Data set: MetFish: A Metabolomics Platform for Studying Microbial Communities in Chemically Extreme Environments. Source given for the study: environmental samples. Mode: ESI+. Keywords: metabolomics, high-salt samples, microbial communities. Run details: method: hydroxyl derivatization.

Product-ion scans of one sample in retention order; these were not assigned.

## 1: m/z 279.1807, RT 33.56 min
Vs [> 50 %]: [153.0037 / 171.0143 / 225.0977]
S [20–50 %]: [207.0871]
M [5–20 %]: [137.0087 / 149.0237 / 155.0193 / 172.0141 / 209.1028 / 226.0994 / 279.1810]
W [≤ 5 %]: [57.0708 / 121.0140 / 154.0031 / 189.0765 / 191.0921 / 208.0875 / 261.1702]

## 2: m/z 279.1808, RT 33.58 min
Vs [> 50 %]: [153.0037 / 171.0142 / 225.0977]
S [20–50 %]: [155.0193 / 207.0871]
M [5–20 %]: [137.0086 / 149.0237 / 172.0138 / 209.1029 / 226.0994 / 279.1807]
W [≤ 5 %]: [57.0706 / 121.0141 / 154.0029 / 191.0921 / 208.0883 / 210.1034 / 261.1692]

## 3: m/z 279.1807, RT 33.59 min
Vs [> 50 %]: [153.0037 / 171.0142 / 225.0977]
S [20–50 %]: [207.0870]
M [5–20 %]: [137.0087 / 149.0236 / 155.0193 / 172.0139 / 209.1028 / 226.0992 / 279.1809]
W [≤ 5 %]: [57.0706 / 121.0138 / 154.0028 / 208.0886 / 261.1706]

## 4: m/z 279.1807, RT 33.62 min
Vs [> 50 %]: [153.0036 / 171.0142 / 225.0977]
S [20–50 %]: [207.0871]
M [5–20 %]: [137.0088 / 149.0236 / 155.0193 / 172.0140 / 209.1029 / 279.1808]
W [≤ 5 %]: [57.0706 / 95.0863 / 121.0142 / 154.0038 / 191.0922 / 208.0871 / 226.0990 / 261.1712]

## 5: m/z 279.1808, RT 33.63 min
Vs [> 50 %]: [153.0036 / 171.0142 / 225.0976]
S [20–50 %]: [207.0871]
M [5–20 %]: [137.0086 / 149.0236 / 155.0192 / 172.0140 / 209.1028 / 226.0989 / 279.1811]
W [≤ 5 %]: [57.0708 / 121.0143 / 154.0039 / 189.0771 / 191.0918 / 208.0885 / 261.1701]

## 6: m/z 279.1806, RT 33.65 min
Vs [> 50 %]: [171.0142 / 225.0977]
S [20–50 %]: [153.0036 / 207.0870]
M [5–20 %]: [137.0087 / 149.0236 / 155.0192 / 172.0139 / 209.1028 / 226.0981 / 279.1813]
W [≤ 5 %]: [57.0707 / 121.1012 / 154.0034 / 208.0882 / 210.1044 / 261.1708]

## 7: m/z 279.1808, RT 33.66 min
Vs [> 50 %]: [153.0036 / 171.0142 / 225.0976]
S [20–50 %]: [207.0869]
M [5–20 %]: [137.0086 / 149.0234 / 155.0192 / 172.0137 / 209.1030 / 226.0990 / 279.1804]
W [≤ 5 %]: [57.0707 / 121.0140 / 154.0040 / 156.0188 / 191.0923 / 208.0883 / 261.1699]

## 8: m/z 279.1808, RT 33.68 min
Vs [> 50 %]: [171.0142 / 225.0976]
S [20–50 %]: [153.0036 / 207.0871]
M [5–20 %]: [137.0087 / 149.0236 / 155.0193 / 172.0139 / 209.1028 / 226.0987 / 279.1807]
W [≤ 5 %]: [57.0708 / 95.0862 / 121.0137 / 154.0033 / 208.0882 / 210.1031 / 261.1697]

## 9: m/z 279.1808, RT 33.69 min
Vs [> 50 %]: [153.0036 / 171.0142 / 225.0976]
S [20–50 %]: [207.0870]
M [5–20 %]: [137.0086 / 149.0236 / 155.0193 / 172.0138 / 209.1027 / 226.0994 / 279.1810]
W [≤ 5 %]: [57.0706 / 95.0859 / 154.0032 / 208.0881 / 210.1041 / 261.1700]

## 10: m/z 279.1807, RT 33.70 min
Vs [> 50 %]: [171.0143 / 225.0977]
S [20–50 %]: [153.0037 / 207.0870]
M [5–20 %]: [137.0087 / 149.0236 / 155.0192 / 172.0136 / 209.1028 / 226.0989 / 279.1811]
W [≤ 5 %]: [57.0708 / 121.0140 / 154.0040 / 208.0886 / 261.1689]

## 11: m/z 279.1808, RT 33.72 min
Vs [> 50 %]: [171.0142 / 225.0976]
S [20–50 %]: [153.0036 / 207.0870]
M [5–20 %]: [137.0086 / 149.0236 / 155.0193 / 172.0139 / 209.1028 / 226.0987 / 279.1805]
W [≤ 5 %]: [57.0707 / 154.0043 / 189.0766 / 208.0882 / 261.1690]

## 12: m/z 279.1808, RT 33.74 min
Vs [> 50 %]: [153.0036 / 171.0142 / 225.0976]
S [20–50 %]: [149.0235 / 207.0869]
M [5–20 %]: [137.0086 / 155.0192 / 172.0137 / 209.1026 / 226.0985 / 279.1810]
W [≤ 5 %]: [57.0706 / 81.0704 / 95.0861 / 121.0140 / 154.0031 / 208.0884 / 261.1699]

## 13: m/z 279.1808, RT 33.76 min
Vs [> 50 %]: [171.0142 / 225.0976]
S [20–50 %]: [149.0236 / 153.0036 / 207.0870]
M [5–20 %]: [137.0087 / 155.0192 / 172.0141 / 209.1029 / 226.0985 / 279.1810]
W [≤ 5 %]: [57.0708 / 95.0860 / 109.1015 / 121.0139 / 154.0031 / 208.0873 / 261.1697]

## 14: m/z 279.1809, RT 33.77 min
Vs [> 50 %]: [171.0142 / 225.0976]
S [20–50 %]: [149.0236 / 153.0036 / 207.0869]
M [5–20 %]: [137.0087 / 155.0193 / 172.0142 / 209.1027 / 226.0984 / 279.1806]
W [≤ 5 %]: [57.0708 / 95.0860 / 109.1015 / 121.1017 / 154.0045 / 208.0886 / 261.1707]

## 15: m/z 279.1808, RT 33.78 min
Vs [> 50 %]: [171.0142 / 225.0977]
S [20–50 %]: [149.0237 / 153.0037 / 207.0871]
M [5–20 %]: [137.0087 / 155.0193 / 172.0140 / 209.1028 / 226.0987 / 279.1801]
W [≤ 5 %]: [57.0708 / 95.0860 / 154.0035 / 191.0920 / 208.0884 / 210.1043 / 261.1708]

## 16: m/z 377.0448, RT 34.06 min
Vs [> 50 %]: [195.0351 / 210.0586]
M [5–20 %]: [123.0809 / 144.0448 / 148.0759 / 178.0327 / 194.0272]
W [≤ 5 %]: [57.0707 / 116.0531 / 117.0575 / 151.0451 / 162.0549 / 176.0707 / 179.0944 / 196.0385 / 211.0609 / 293.1854 / 302.1861]

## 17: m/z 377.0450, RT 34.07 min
Vs [> 50 %]: [195.0352 / 210.0587]
M [5–20 %]: [123.0809 / 148.0757 / 178.0320 / 194.0274]
W [≤ 5 %]: [57.0707 / 117.0577 / 132.0809 / 144.0446 / 151.0454 / 172.1149 / 176.0708 / 179.0947 / 196.0379 / 211.0624 / 293.1864 / 302.1868]

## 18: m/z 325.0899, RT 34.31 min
Vs [> 50 %]: [116.0533 / 172.1157 / 204.0879]
S [20–50 %]: [57.0707]
M [5–20 %]: [55.0552 / 59.9911 / 89.0427]
W [≤ 5 %]: [63.8853 / 73.0508 / 86.0973 / 88.0223 / 99.0811 / 107.0859 / 123.1168 / 128.1436 / 130.0687 / 173.1174]

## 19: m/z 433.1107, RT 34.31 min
Vs [> 50 %]: [172.1157 / 236.0600]
S [20–50 %]: [116.0534]
M [5–20 %]: [57.0705]
W [≤ 5 %]: [59.9911 / 68.0193 / 99.0395 / 148.0752 / 173.1184 / 218.1808 / 240.7626 / 260.8871 / 342.0391]

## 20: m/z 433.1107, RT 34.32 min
Vs [> 50 %]: [172.1157 / 236.0600]
S [20–50 %]: [116.0533]
M [5–20 %]: [57.0707 / 59.9911]
W [≤ 5 %]: [98.9847 / 173.1191 / 237.0624]

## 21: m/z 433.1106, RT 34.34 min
Vs [> 50 %]: [172.1157 / 236.0600]
S [20–50 %]: [116.0533]
M [5–20 %]: [57.0706 / 59.9910]
W [≤ 5 %]: [173.1191 / 237.0631]

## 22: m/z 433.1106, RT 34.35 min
Vs [> 50 %]: [172.1157]
S [20–50 %]: [116.0533 / 236.0600]
M [5–20 %]: [57.0707 / 173.1188]
W [≤ 5 %]: [59.9911 / 237.0617]

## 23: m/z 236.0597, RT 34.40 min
Vs [> 50 %]: [116.0533 / 172.1157]
S [20–50 %]: [57.0707 / 59.9911]
M [5–20 %]: [166.0866 / 236.0586]
W [≤ 5 %]: [58.0741 / 117.0569 / 148.0759 / 151.0628 / 173.1194]

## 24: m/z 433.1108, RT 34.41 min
Vs [> 50 %]: [172.1158 / 236.0599]
S [20–50 %]: [116.0533]
M [5–20 %]: [57.0706 / 173.1193]
W [≤ 5 %]: [59.9912 / 237.0628]

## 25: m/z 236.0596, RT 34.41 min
Vs [> 50 %]: [116.0533 / 172.1157]
S [20–50 %]: [57.0707 / 59.9911]
M [5–20 %]: [166.0866 / 236.0590]
W [≤ 5 %]: [58.0741 / 117.0564 / 148.0758 / 173.1191]

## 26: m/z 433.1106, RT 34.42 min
Vs [> 50 %]: [172.1157 / 236.0600]
S [20–50 %]: [116.0533]
M [5–20 %]: [57.0707 / 59.9911]
W [≤ 5 %]: [173.1191 / 237.0631]

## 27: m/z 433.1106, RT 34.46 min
Vs [> 50 %]: [172.1158 / 236.0599]
S [20–50 %]: [116.0533]
M [5–20 %]: [57.0707]
W [≤ 5 %]: [59.9910 / 173.1193 / 237.0620]

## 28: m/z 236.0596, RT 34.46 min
Vs [> 50 %]: [116.0533 / 172.1158]
S [20–50 %]: [57.0707]
M [5–20 %]: [59.9911 / 166.0866 / 236.0591]
W [≤ 5 %]: [117.0573 / 173.1191]

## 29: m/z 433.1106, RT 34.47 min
Vs [> 50 %]: [172.1158 / 236.0600]
S [20–50 %]: [116.0532]
M [5–20 %]: [57.0707 / 59.9909 / 173.1193]
W [≤ 5 %]: [237.0618]

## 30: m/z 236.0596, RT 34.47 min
Vs [> 50 %]: [116.0533 / 172.1157]
S [20–50 %]: [57.0707 / 59.9911]
M [5–20 %]: [166.0866 / 236.0591]
W [≤ 5 %]: [117.0563 / 173.1192]

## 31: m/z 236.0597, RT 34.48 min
Vs [> 50 %]: [116.0533 / 172.1158]
S [20–50 %]: [57.0707 / 59.9911]
M [5–20 %]: [166.0866 / 236.0588]
W [≤ 5 %]: [117.0570 / 151.0636 / 173.1199]

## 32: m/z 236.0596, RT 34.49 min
Vs [> 50 %]: [116.0533 / 172.1158]
S [20–50 %]: [57.0707 / 59.9911]
M [5–20 %]: [166.0863 / 236.0588]
W [≤ 5 %]: [58.0741 / 117.0567 / 173.1192]

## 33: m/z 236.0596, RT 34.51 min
Vs [> 50 %]: [116.0533 / 172.1158]
S [20–50 %]: [57.0707 / 59.9911]
M [5–20 %]: [166.0864 / 236.0590]
W [≤ 5 %]: [117.0568 / 173.1192]

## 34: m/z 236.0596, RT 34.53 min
Vs [> 50 %]: [116.0533 / 172.1157]
S [20–50 %]: [57.0707]
M [5–20 %]: [59.9911 / 166.0865 / 236.0590]
W [≤ 5 %]: [117.0570 / 173.1191]

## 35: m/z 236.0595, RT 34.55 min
Vs [> 50 %]: [116.0533 / 172.1157]
S [20–50 %]: [57.0707 / 59.9911]
M [5–20 %]: [166.0863 / 236.0589]
W [≤ 5 %]: [117.0570 / 148.0759 / 173.1192]

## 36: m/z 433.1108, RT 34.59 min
Vs [> 50 %]: [172.1157 / 236.0599]
S [20–50 %]: [116.0533]
M [5–20 %]: [57.0706 / 59.9910]
W [≤ 5 %]: [173.1190 / 237.0624]

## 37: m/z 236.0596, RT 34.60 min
Vs [> 50 %]: [116.0533 / 172.1157]
S [20–50 %]: [57.0707 / 59.9911]
M [5–20 %]: [166.0865 / 236.0583]
W [≤ 5 %]: [117.0566 / 151.0628 / 173.1195]

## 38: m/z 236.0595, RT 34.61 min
Vs [> 50 %]: [116.0533 / 172.1158]
S [20–50 %]: [57.0707 / 59.9911]
M [5–20 %]: [166.0866 / 173.1193 / 236.0588]
W [≤ 5 %]: [117.0564]

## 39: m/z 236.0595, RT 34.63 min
Vs [> 50 %]: [116.0533 / 172.1157]
S [20–50 %]: [57.0707]
M [5–20 %]: [59.9911 / 166.0865 / 236.0591]
W [≤ 5 %]: [58.0740 / 117.0569 / 148.0758 / 173.1191]

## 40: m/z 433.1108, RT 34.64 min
Vs [> 50 %]: [172.1158 / 236.0600]
S [20–50 %]: [116.0533]
M [5–20 %]: [57.0706]
W [≤ 5 %]: [59.9911 / 173.1193 / 237.0627]

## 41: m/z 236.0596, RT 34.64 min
Vs [> 50 %]: [116.0533 / 172.1157]
S [20–50 %]: [57.0707 / 59.9911]
M [5–20 %]: [166.0865 / 236.0581]
W [≤ 5 %]: [58.0742 / 117.0572 / 148.0758 / 151.0629 / 173.1189]

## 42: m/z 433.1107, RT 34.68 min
Vs [> 50 %]: [172.1157 / 236.0599]
S [20–50 %]: [116.0533]
M [5–20 %]: [57.0707]
W [≤ 5 %]: [59.9911 / 173.1189 / 237.0628]

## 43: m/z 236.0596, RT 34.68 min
Vs [> 50 %]: [116.0533 / 172.1158]
S [20–50 %]: [57.0707 / 59.9911]
M [5–20 %]: [166.0866 / 236.0587]
W [≤ 5 %]: [117.0570 / 148.0757 / 151.0629 / 173.1193]

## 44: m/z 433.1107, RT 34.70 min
Vs [> 50 %]: [172.1157 / 236.0598]
S [20–50 %]: [116.0532]
M [5–20 %]: [57.0707]
W [≤ 5 %]: [59.9911 / 173.1192 / 237.0620]

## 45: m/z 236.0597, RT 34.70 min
Vs [> 50 %]: [116.0533 / 172.1157]
S [20–50 %]: [57.0707 / 59.9911]
M [5–20 %]: [166.0865 / 236.0587]
W [≤ 5 %]: [58.0740 / 117.0573 / 151.0635 / 173.1189]

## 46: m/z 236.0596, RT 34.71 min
Vs [> 50 %]: [116.0533 / 172.1157]
S [20–50 %]: [57.0707 / 59.9910]
M [5–20 %]: [166.0865 / 236.0587]
W [≤ 5 %]: [117.0570 / 148.0760 / 173.1191]

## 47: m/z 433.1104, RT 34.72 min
Vs [> 50 %]: [172.1157 / 236.0600]
S [20–50 %]: [116.0533]
M [5–20 %]: [57.0707]
W [≤ 5 %]: [59.9910 / 173.1189 / 237.0627]

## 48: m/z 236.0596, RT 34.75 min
Vs [> 50 %]: [116.0533 / 172.1157]
S [20–50 %]: [57.0707 / 59.9911]
M [5–20 %]: [166.0865 / 236.0586]
W [≤ 5 %]: [117.0565 / 148.0756 / 173.1190]

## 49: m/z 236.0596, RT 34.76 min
Vs [> 50 %]: [116.0533 / 172.1157]
S [20–50 %]: [57.0707 / 59.9910]
M [5–20 %]: [166.0866 / 236.0582]
W [≤ 5 %]: [58.0740 / 117.0568 / 148.0760 / 151.0625 / 173.1193]

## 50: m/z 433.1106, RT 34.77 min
Vs [> 50 %]: [172.1157 / 236.0599]
S [20–50 %]: [116.0533]
M [5–20 %]: [57.0707 / 173.1193]
W [≤ 5 %]: [59.9910 / 237.0624]

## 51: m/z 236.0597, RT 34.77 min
Vs [> 50 %]: [116.0533 / 172.1157]
S [20–50 %]: [57.0707]
M [5–20 %]: [59.9911 / 166.0865 / 236.0585]
W [≤ 5 %]: [117.0567 / 148.0758 / 173.1192]

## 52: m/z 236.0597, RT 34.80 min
Vs [> 50 %]: [116.0533 / 172.1157]
S [20–50 %]: [57.0707 / 59.9911]
M [5–20 %]: [166.0865 / 236.0575]
W [≤ 5 %]: [117.0571 / 148.0758 / 151.0629 / 173.1192 / 176.0527]

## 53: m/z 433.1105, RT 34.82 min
Vs [> 50 %]: [172.1157 / 236.0598]
S [20–50 %]: [116.0533]
M [5–20 %]: [57.0706]
W [≤ 5 %]: [59.9910 / 173.1192 / 237.0621]

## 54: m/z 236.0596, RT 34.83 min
Vs [> 50 %]: [116.0533 / 172.1157]
S [20–50 %]: [57.0707 / 59.9911 / 166.0865]
M [5–20 %]: [236.0575]
W [≤ 5 %]: [58.0742 / 117.0567 / 148.0754 / 151.0635 / 173.1193 / 193.1102]

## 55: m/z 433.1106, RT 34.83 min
Vs [> 50 %]: [172.1157 / 236.0600]
S [20–50 %]: [116.0533]
M [5–20 %]: [57.0707]
W [≤ 5 %]: [59.9910 / 173.1191 / 237.0625]

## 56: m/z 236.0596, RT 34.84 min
Vs [> 50 %]: [116.0533 / 172.1157]
S [20–50 %]: [57.0707 / 59.9911 / 166.0865]
M [5–20 %]: [173.1192 / 236.0574]
W [≤ 5 %]: [109.1013 / 117.0565 / 148.0756 / 151.0628 / 221.0503]

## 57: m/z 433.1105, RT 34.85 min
Vs [> 50 %]: [172.1157 / 236.0599]
S [20–50 %]: [116.0533]
M [5–20 %]: [57.0707 / 173.1191]
W [≤ 5 %]: [59.9911 / 237.0627]

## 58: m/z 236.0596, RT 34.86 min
Vs [> 50 %]: [116.0533 / 172.1157]
S [20–50 %]: [57.0707 / 59.9911 / 166.0865]
M [5–20 %]: [236.0579]
W [≤ 5 %]: [109.1019 / 117.0573 / 148.0758 / 151.0624 / 173.1190 / 221.0517]

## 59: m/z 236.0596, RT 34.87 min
Vs [> 50 %]: [116.0533 / 172.1157]
S [20–50 %]: [57.0707 / 59.9911]
M [5–20 %]: [166.0865 / 236.0574]
W [≤ 5 %]: [58.0740 / 95.0861 / 109.1014 / 117.0570 / 148.0758 / 151.0629 / 173.1191 / 176.0531]

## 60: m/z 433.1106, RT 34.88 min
Vs [> 50 %]: [172.1157 / 236.0598]
S [20–50 %]: [116.0534]
M [5–20 %]: [57.0707 / 173.1189]
W [≤ 5 %]: [59.9910 / 237.0628 / 392.7857]

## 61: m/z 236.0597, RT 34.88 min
Vs [> 50 %]: [116.0533 / 172.1157]
S [20–50 %]: [57.0707 / 59.9911]
M [5–20 %]: [166.0865 / 236.0580]
W [≤ 5 %]: [117.0568 / 148.0756 / 173.1188]

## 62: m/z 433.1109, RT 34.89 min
Vs [> 50 %]: [172.1158 / 236.0600]
S [20–50 %]: [116.0534]
M [5–20 %]: [57.0707]
W [≤ 5 %]: [59.9912 / 173.1191 / 237.0622]

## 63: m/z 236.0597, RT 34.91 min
Vs [> 50 %]: [57.0707 / 116.0533 / 172.1157]
S [20–50 %]: [59.9911 / 166.0866]
M [5–20 %]: [236.0573]
W [≤ 5 %]: [58.0740 / 109.1018 / 117.0573 / 123.1171 / 148.0759 / 151.0633 / 167.0898 / 173.1194 / 176.0536 / 193.1098]

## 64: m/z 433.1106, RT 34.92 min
Vs [> 50 %]: [172.1158 / 236.0600]
S [20–50 %]: [116.0533]
M [5–20 %]: [57.0707]
W [≤ 5 %]: [59.9911 / 173.1190 / 237.0625]

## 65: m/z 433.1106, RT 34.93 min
Vs [> 50 %]: [172.1157 / 236.0599]
S [20–50 %]: [116.0533]
M [5–20 %]: [57.0707]
W [≤ 5 %]: [59.9910 / 173.1191 / 237.0629]

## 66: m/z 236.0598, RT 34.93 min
Vs [> 50 %]: [116.0533 / 172.1157]
S [20–50 %]: [57.0707 / 59.9911 / 166.0866]
M [5–20 %]: [236.0575]
W [≤ 5 %]: [58.0741 / 69.0706 / 95.0862 / 109.1015 / 117.0572 / 123.1174 / 148.0760 / 151.0632 / 173.1195 / 179.1077 / 193.1101]

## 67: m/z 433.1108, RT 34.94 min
Vs [> 50 %]: [172.1158 / 236.0600]
S [20–50 %]: [116.0533]
M [5–20 %]: [57.0707]
W [≤ 5 %]: [59.9911 / 173.1191 / 237.0614]

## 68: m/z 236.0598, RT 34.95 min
Vs [> 50 %]: [116.0533 / 172.1157]
S [20–50 %]: [57.0707 / 166.0865]
M [5–20 %]: [59.9911 / 236.0575]
W [≤ 5 %]: [95.0861 / 109.1016 / 117.0569 / 148.0757 / 151.0628 / 173.1190 / 176.0529]

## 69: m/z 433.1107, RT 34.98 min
Vs [> 50 %]: [172.1157 / 236.0599]
S [20–50 %]: [116.0533]
M [5–20 %]: [57.0706]
W [≤ 5 %]: [59.9910 / 173.1192 / 237.0627]

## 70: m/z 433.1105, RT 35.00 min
Vs [> 50 %]: [172.1158 / 236.0599]
S [20–50 %]: [116.0533]
M [5–20 %]: [57.0706 / 59.9910]
W [≤ 5 %]: [173.1189 / 237.0622]

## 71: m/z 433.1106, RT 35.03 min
Vs [> 50 %]: [172.1157 / 236.0599]
S [20–50 %]: [116.0533]
M [5–20 %]: [57.0706 / 59.9911]
W [≤ 5 %]: [173.1189 / 237.0618]

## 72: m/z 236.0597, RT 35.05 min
Vs [> 50 %]: [116.0533 / 172.1157]
S [20–50 %]: [57.0707 / 59.9910]
M [5–20 %]: [166.0865 / 236.0589]
W [≤ 5 %]: [117.0568 / 148.0758 / 151.0629 / 173.1194]

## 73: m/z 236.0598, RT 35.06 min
Vs [> 50 %]: [116.0533 / 172.1157]
S [20–50 %]: [57.0707 / 59.9911]
M [5–20 %]: [166.0866 / 236.0591]
W [≤ 5 %]: [117.0570 / 148.0758 / 151.0629 / 173.1194]

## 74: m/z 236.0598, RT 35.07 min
Vs [> 50 %]: [116.0533 / 172.1157]
S [20–50 %]: [57.0707 / 59.9911]
M [5–20 %]: [166.0865 / 236.0591]
W [≤ 5 %]: [58.0741 / 117.0569 / 148.0758 / 173.1190]
